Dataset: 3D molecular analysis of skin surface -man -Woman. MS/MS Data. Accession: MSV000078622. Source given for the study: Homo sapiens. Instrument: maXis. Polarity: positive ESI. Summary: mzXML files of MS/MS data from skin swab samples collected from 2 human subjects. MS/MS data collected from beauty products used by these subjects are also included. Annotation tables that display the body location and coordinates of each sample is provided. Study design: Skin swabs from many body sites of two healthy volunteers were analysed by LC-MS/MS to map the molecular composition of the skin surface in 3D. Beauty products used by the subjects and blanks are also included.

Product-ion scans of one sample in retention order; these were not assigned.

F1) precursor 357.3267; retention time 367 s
- s (50-100%): 350.173; 341.323; 338.308; 303.301; 298.272; 269.243; 261.221; 242.041; 143.070
- m (10-50%): 355.287; 355.198; 355.154; 334.309; 332.203; 323.259; 319.272; 301.211; 296.294; 288.915; 184.144; 140.983; 136.916

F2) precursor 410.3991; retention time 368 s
- s (50-100%): 371.164; 132.100
- m (10-50%): 410.398; 407.449; 393.308; 375.305; 349.172; 324.215; 318.178; 248.240; 192.993; 148.072; 107.081
- w (0-10%): 376.014; 248.281

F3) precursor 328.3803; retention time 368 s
- s (50-100%): 310.311
- m (10-50%): 311.316; 280.301
- w (0-10%): 326.224; 313.179; 312.813; 312.753; 312.317; 311.801; 311.130; 310.881; 310.784; 294.297; 292.300; 287.281; 286.286; 281.135; 268.255; 267.262; 232.079; 222.231; 139.144; 109.100

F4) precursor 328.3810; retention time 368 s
- s (50-100%): 310.310
- m (10-50%): 313.192; 312.322; 311.314; 285.276; 267.272; 103.057
- w (0-10%): 313.327; 309.371; 296.294; 292.297; 290.174; 288.050; 287.078; 286.286; 285.691; 281.302; 280.320; 277.693; 275.278; 262.196; 252.032; 239.229; 165.163

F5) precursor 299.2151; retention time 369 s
- s (50-100%): 257.245; 257.156; 255.061; 239.247; 210.996; 151.962
- m (10-50%): 254.067

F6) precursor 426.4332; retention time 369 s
- s (50-100%): 424.754; 424.234; 410.269; 410.040; 406.305; 359.049; 358.135; 323.316; 322.309; 278.280; 183.119; 129.076; 111.075; 91.049
- m (10-50%): 387.185; 385.269; 379.289; 369.147; 366.846; 358.823; 357.159; 334.211; 327.379; 325.359; 309.840; 308.266; 307.262; 251.186

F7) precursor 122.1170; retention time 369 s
- s (50-100%): 108.073; 107.070; 106.060
- m (10-50%): 103.954; 102.014; 92.045

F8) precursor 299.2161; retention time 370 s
- s (50-100%): 297.161; 257.254; 250.068; 243.144; 238.230; 227.942; 189.126; 144.088; 119.083
- m (10-50%): 213.071; 165.923

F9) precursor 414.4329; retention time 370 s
- s (50-100%): 295.266
- m (10-50%): 412.352; 411.347; 411.028; 383.716; 374.893; 373.192; 372.154; 370.993; 357.144; 335.089; 333.859; 332.965; 331.120; 320.967; 305.992; 297.263; 296.801; 296.275; 281.252; 230.914; 204.040; 139.076
- w (0-10%): 371.062; 215.047; 171.136; 111.890

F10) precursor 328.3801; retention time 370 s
- s (50-100%): 310.317
- m (10-50%): 311.307; 306.233; 293.305; 285.073; 282.057; 280.299; 274.065; 192.007; 169.119; 115.959
- w (0-10%): 326.235; 312.307; 289.179; 287.163; 286.280; 250.260

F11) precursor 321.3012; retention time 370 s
- s (50-100%): 319.223; 319.086; 313.134; 303.228; 302.221; 291.152; 284.985; 280.932; 267.194; 265.123; 261.125; 188.129; 167.102
- m (10-50%): 283.268; 199.147; 129.083

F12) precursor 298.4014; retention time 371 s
- s (50-100%): 296.291; 283.091; 258.242; 257.244; 239.149; 214.928; 209.116; 195.177; 179.081; 123.114
- m (10-50%): 296.222; 159.141
